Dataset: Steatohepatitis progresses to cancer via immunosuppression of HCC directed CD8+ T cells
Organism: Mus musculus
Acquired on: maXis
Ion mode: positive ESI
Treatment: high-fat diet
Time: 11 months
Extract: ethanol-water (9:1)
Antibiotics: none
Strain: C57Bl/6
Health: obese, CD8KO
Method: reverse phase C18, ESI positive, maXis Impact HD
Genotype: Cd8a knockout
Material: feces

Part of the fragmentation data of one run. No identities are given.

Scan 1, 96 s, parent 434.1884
(86.0969 51)
(155.0903 45)
(159.0597 78)
(183.1165 58)
(201.0670 57)
(228.1333 53)
(272.1148 46)
(306.1338 44)
(323.1581 50)
(392.1819 48)
(416.1727 59)
(432.2102 66)
(432.2555 62)
(434.1852 999)

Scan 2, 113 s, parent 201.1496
(86.0952 999)
(87.0962 76)
(110.0695 86)
(129.1031 82)
(132.1011 142)
(146.0262 63)
(146.0546 89)
(156.0847 68)
(158.0947 128)
(175.1206 331)
(192.1199 77)
(195.9630 65)
(199.1816 122)
(201.1496 681)

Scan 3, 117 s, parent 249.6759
(86.0961 999)
(116.0699 45)
(129.1034 75)
(140.0816 76)
(158.0934 82)
(175.0926 40)
(175.1201 403)
(176.1254 58)
(185.0734 48)
(185.1068 41)
(199.1829 663)
(200.1875 74)
(227.1773 327)
(248.1067 84)

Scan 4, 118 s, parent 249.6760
(86.0959 999)
(87.1001 60)
(112.0884 37)
(116.0700 46)
(129.1037 52)
(130.0958 34)
(140.0834 37)
(175.1208 340)
(185.0740 37)
(199.1821 839)
(200.1869 94)
(212.1375 32)
(227.1770 363)
(248.1040 47)

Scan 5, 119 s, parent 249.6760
(86.0960 999)
(87.0994 48)
(130.0922 62)
(140.0840 54)
(147.1137 57)
(157.1084 52)
(158.0959 92)
(175.1202 355)
(176.1226 56)
(185.0744 56)
(199.1825 671)
(200.1841 106)
(227.1757 408)
(228.1791 65)

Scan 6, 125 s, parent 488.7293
(86.0958 207)
(120.0813 766)
(129.1028 88)
(187.1106 90)
(203.1042 77)
(231.0987 88)
(255.1456 98)
(276.1336 168)
(343.2098 115)
(347.1721 123)
(424.7024 139)
(453.2120 75)
(486.2577 121)
(488.7292 999)

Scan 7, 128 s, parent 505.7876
(86.0946 61)
(129.1027 104)
(130.0889 45)
(136.0762 88)
(141.1032 50)
(185.0935 67)
(197.1341 48)
(226.1183 44)
(279.1357 61)
(427.7469 139)
(456.2518 48)
(503.2648 79)
(504.2541 102)
(505.7885 999)

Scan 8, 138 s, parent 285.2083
(86.0958 999)
(87.1001 122)
(116.0691 261)
(120.0798 130)
(129.1028 521)
(130.0869 218)
(143.1177 271)
(147.1134 491)
(157.0994 267)
(171.1151 153)
(183.1478 139)
(185.1684 458)
(189.1317 144)
(285.2071 178)

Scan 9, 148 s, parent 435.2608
(84.0798 78)
(86.0956 353)
(129.1036 78)
(136.0767 117)
(185.1669 672)
(199.1106 148)
(204.1357 103)
(213.1613 623)
(227.1051 200)
(318.1786 82)
(329.1853 999)
(329.6859 235)
(433.2478 98)
(435.2592 103)

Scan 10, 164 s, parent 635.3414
(120.0821 119)
(147.0788 72)
(209.0938 75)
(217.1212 446)
(245.1299 96)
(314.1364 102)
(314.1737 999)
(315.1741 111)
(391.2033 150)
(617.3369 113)
(632.3708 615)
(633.3167 204)
(633.3828 256)
(635.3372 839)

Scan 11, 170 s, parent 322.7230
(86.0963 459)
(129.1027 78)
(130.0863 55)
(143.1189 999)
(144.1202 79)
(147.1140 200)
(164.0731 60)
(171.1131 334)
(172.1164 56)
(182.0823 56)
(187.1478 91)
(215.1396 51)
(260.2001 109)
(322.7220 159)

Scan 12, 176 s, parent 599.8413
(86.0951 149)
(120.0817 125)
(129.1075 78)
(136.0752 113)
(155.0845 73)
(157.1008 82)
(187.1075 87)
(248.1677 87)
(316.1475 75)
(596.8445 78)
(597.2870 108)
(597.3303 75)
(598.2892 121)
(599.8459 999)

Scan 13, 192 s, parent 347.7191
(86.0956 999)
(87.0988 74)
(110.0721 137)
(116.0690 93)
(132.1028 647)
(133.1079 71)
(178.1363 225)
(203.1403 212)
(223.1561 248)
(233.1485 74)
(251.1526 334)
(282.1750 297)
(302.1668 91)
(344.1700 69)

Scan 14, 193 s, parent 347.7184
(86.0962 999)
(87.1001 52)
(110.0710 182)
(132.1026 692)
(133.1083 50)
(176.1134 61)
(178.1373 150)
(203.1411 187)
(223.1582 376)
(233.1523 47)
(251.1514 365)
(282.1717 186)
(302.1627 72)
(344.1729 159)

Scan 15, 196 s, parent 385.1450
(86.0951 53)
(98.0597 105)
(116.0723 234)
(120.0803 105)
(124.0782 178)
(126.0552 132)
(180.1036 999)
(181.1077 38)
(227.1434 45)
(245.1308 176)
(273.1261 46)
(303.1722 746)
(304.1758 146)
(383.2030 38)

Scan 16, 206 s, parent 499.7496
(86.0955 256)
(129.1021 151)
(136.0796 176)
(147.1134 157)
(159.0952 168)
(171.1126 127)
(201.1252 999)
(215.1404 201)
(217.0856 131)
(229.1238 277)
(229.1563 424)
(491.2522 228)
(498.2032 131)
(499.7491 284)

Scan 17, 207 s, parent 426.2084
(84.0805 26)
(86.0962 56)
(120.0799 68)
(126.0916 34)
(180.1040 999)
(181.1047 73)
(245.1870 29)
(305.1876 348)
(306.1905 54)
(327.1327 38)
(330.1398 26)
(389.2687 32)
(424.1848 242)
(426.2051 50)

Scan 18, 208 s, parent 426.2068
(86.0959 144)
(138.0936 36)
(180.1033 999)
(181.1076 71)
(199.1846 45)
(213.1537 32)
(243.1039 37)
(305.1878 388)
(327.1292 55)
(353.2486 72)
(371.2558 46)
(389.2735 43)
(424.1859 173)
(426.2032 54)

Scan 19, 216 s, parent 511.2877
(86.0968 365)
(120.0807 543)
(159.0898 272)
(171.1495 666)
(199.1427 597)
(200.1493 314)
(213.0870 258)
(213.1251 320)
(215.1415 285)
(262.1415 277)
(416.2153 304)
(508.2466 413)
(509.2801 290)
(511.2927 999)

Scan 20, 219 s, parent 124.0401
(78.0349 45)
(124.0404 999)

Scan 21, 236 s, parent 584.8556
(86.0967 675)
(129.1028 195)
(136.0791 195)
(158.0947 209)
(185.1701 328)
(201.1250 426)
(211.1427 213)
(213.1259 213)
(213.1642 433)
(243.1353 213)
(328.1873 216)
(555.3088 299)
(582.3444 195)
(584.8528 999)

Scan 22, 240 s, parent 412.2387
(86.0949 392)
(99.0811 451)
(125.0989 186)
(131.0847 183)
(147.1206 239)
(151.1118 262)
(179.1435 468)
(189.1100 345)
(239.1854 183)
(277.2159 687)
(279.2328 999)
(280.2339 222)
(295.2301 956)
(393.2355 189)

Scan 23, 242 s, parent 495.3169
(104.1075 40)
(116.0703 33)
(184.0758 112)
(184.1349 64)
(190.0929 89)
(213.1254 999)
(214.1275 135)
(227.1776 38)
(312.1934 38)
(390.9801 34)
(462.2787 54)
(480.2732 51)
(492.2838 38)
(493.3186 35)

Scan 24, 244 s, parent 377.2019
(97.0997 125)
(113.0609 189)
(119.0883 117)
(179.1411 177)
(189.1130 162)
(209.1190 139)
(221.1524 117)
(227.1301 514)
(245.1392 999)
(246.1436 176)
(277.2171 397)
(295.2325 124)
(339.1924 137)
(375.1941 157)

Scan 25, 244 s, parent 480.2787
(84.0806 241)
(86.0960 194)
(101.0700 194)
(126.0228 316)
(126.1268 200)
(135.1174 279)
(159.1191 175)
(241.1188 185)
(337.2516 232)
(355.2699 257)
(451.1664 207)
(462.2663 363)
(478.2859 238)
(480.2759 999)

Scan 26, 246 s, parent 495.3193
(86.0955 97)
(129.1030 74)
(156.1414 64)
(184.0764 169)
(184.1354 177)
(190.0878 63)
(197.1286 123)
(213.1254 999)
(214.1374 87)
(215.1316 64)
(227.1821 72)
(300.2808 72)
(312.1923 201)
(493.3000 76)

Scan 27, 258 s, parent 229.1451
(86.9745 109)
(123.1168 102)
(130.0786 75)
(133.0826 85)
(147.1181 191)
(148.1307 143)
(159.0850 116)
(165.1330 160)
(175.1101 164)
(195.1411 102)
(200.0584 82)
(211.1256 109)
(215.1084 85)
(229.1483 999)

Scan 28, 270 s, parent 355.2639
(84.0774 162)
(131.0841 192)
(159.1206 228)
(175.1245 129)
(181.1212 172)
(195.1432 129)
(199.1543 159)
(256.7739 132)
(291.2338 189)
(321.2435 179)
(336.1789 139)
(338.2589 192)
(353.2312 205)
(355.2618 999)

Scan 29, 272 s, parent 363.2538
(145.1037 211)
(159.1185 357)
(161.1335 226)
(171.1167 202)
(199.1561 217)
(253.1973 401)
(271.2095 208)
(271.2424 274)
(325.2191 265)
(327.2338 937)
(328.2394 497)
(343.1978 229)
(345.2450 999)
(363.2497 619)

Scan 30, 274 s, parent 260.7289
(163.1420 426)
(167.1554 613)
(173.1198 440)
(181.0950 453)
(186.1579 559)
(188.1634 799)
(193.1766 440)
(196.0945 533)
(201.0248 480)
(206.1651 639)
(210.1258 546)
(227.1290 426)
(234.2068 679)
(243.2155 999)
